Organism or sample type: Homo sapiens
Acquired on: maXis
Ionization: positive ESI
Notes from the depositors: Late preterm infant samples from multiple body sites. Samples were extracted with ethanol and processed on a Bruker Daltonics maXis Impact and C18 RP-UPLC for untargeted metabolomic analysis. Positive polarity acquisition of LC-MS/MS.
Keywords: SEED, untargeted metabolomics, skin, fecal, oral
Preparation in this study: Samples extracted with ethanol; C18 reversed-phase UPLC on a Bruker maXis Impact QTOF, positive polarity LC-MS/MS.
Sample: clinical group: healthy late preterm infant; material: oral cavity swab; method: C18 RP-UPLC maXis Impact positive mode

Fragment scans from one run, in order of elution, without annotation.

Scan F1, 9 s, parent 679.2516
mass/charge, int %
243.096, 2
337.105, 51
338.108, 12
339.105, 1
365.136, 100
366.138, 20
367.141, 3
391.088, 1
622.038, 1

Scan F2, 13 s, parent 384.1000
mass/charge, int %
84.009, 2
102.020, 5
105.034, 40
106.036, 3
120.029, 3
149.060, 100
150.062, 10
181.036, 4
190.990, 3
199.046, 17
200.047, 5
206.965, 2
207.051, 4
216.951, 6
218.984, 9
219.985, 5
220.981, 6
225.061, 18
226.063, 6
234.959, 10
247.934, 2
250.941, 2
251.075, 5
253.055, 5
260.966, 3
269.086, 4
270.001, 2
276.974, 3
290.002, 4
299.006, 3
301.006, 2
355.104, 10
355.956, 2
356.108, 6
373.964, 2
384.101, 5

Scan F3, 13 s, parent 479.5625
mass/charge, int %
216.948, 8
229.006, 7
232.925, 9
234.964, 17
250.940, 10
267.029, 9
271.016, 16
272.011, 9
285.042, 38
286.048, 15
287.041, 8
289.026, 19
291.025, 12
304.042, 6
305.074, 10
313.037, 38
314.034, 10
317.020, 6
327.049, 19
328.040, 7
330.990, 6
331.036, 100
332.039, 31
332.963, 7
333.034, 28
333.963, 9
334.038, 7
345.052, 7
348.941, 6
349.047, 6
351.047, 6
373.053, 9
381.004, 6
405.089, 6
433.070, 14
434.075, 6

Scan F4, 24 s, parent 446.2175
mass/charge, int %
86.097, 78
132.102, 100
133.105, 5
149.060, 21
205.042, 4
233.080, 10
337.103, 7
338.108, 4

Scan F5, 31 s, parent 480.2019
mass/charge, int %
120.081, 100
121.082, 10
131.048, 5
149.059, 13
166.087, 99
167.090, 8
215.026, 3
266.064, 3
285.061, 3
337.105, 12
338.106, 3

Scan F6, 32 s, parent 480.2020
mass/charge, int %
120.081, 100
121.085, 6
149.058, 7
166.087, 86
167.090, 11
233.073, 4
337.104, 15

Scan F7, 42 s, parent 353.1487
mass/charge, int %
105.034, 6
112.991, 5
115.007, 6
131.001, 10
133.017, 16
141.092, 5
147.035, 5
149.012, 10
149.061, 5
151.030, 11
171.032, 12
173.050, 18
189.043, 30
191.025, 4
191.059, 74
192.064, 6
203.061, 4
207.053, 42
208.061, 4
209.069, 100
210.074, 8
219.055, 93
220.055, 4
221.078, 4
237.065, 100
238.071, 6
258.061, 4
260.078, 4
307.149, 6
351.216, 6

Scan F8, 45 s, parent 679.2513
mass/charge, int %
337.040, 2
337.105, 61
338.110, 13
365.136, 100
366.139, 26
367.143, 5

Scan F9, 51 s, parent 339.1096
mass/charge, int %
105.034, 36
157.083, 9
163.076, 25
209.078, 5
215.022, 4
242.014, 5
337.106, 100
339.111, 4

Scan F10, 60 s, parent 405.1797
mass/charge, int %
84.961, 2
105.034, 3
125.097, 2
141.019, 2
143.106, 2
145.017, 2
149.060, 2
163.070, 2
177.045, 2
181.053, 10
191.059, 2
199.065, 38
200.069, 4
217.075, 100
218.078, 9
219.075, 3
227.058, 8
235.086, 37
236.090, 4
237.082, 3
243.087, 3
245.070, 80
246.072, 4
247.074, 3
263.080, 35
264.086, 3
341.165, 6
359.171, 4

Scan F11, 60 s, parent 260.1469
mass/charge, int %
87.044, 4
105.035, 4
107.086, 6
118.046, 22
125.095, 11
127.005, 4
127.051, 15
129.021, 4
143.108, 7
144.063, 21
144.996, 5
145.016, 9
151.070, 7
159.032, 8
161.047, 3
162.081, 12
171.051, 3
171.086, 100
177.040, 5
180.091, 66
181.053, 6
191.060, 3
197.016, 5
199.065, 29
217.075, 50
235.087, 7

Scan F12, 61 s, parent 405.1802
mass/charge, int %
105.034, 7
143.110, 5
149.060, 5
181.054, 14
199.064, 40
200.068, 4
217.047, 7
217.075, 100
218.079, 11
227.060, 11
235.085, 34
236.091, 4
243.085, 4
245.070, 87
246.072, 10
247.064, 4
263.081, 45
341.164, 6
359.176, 4
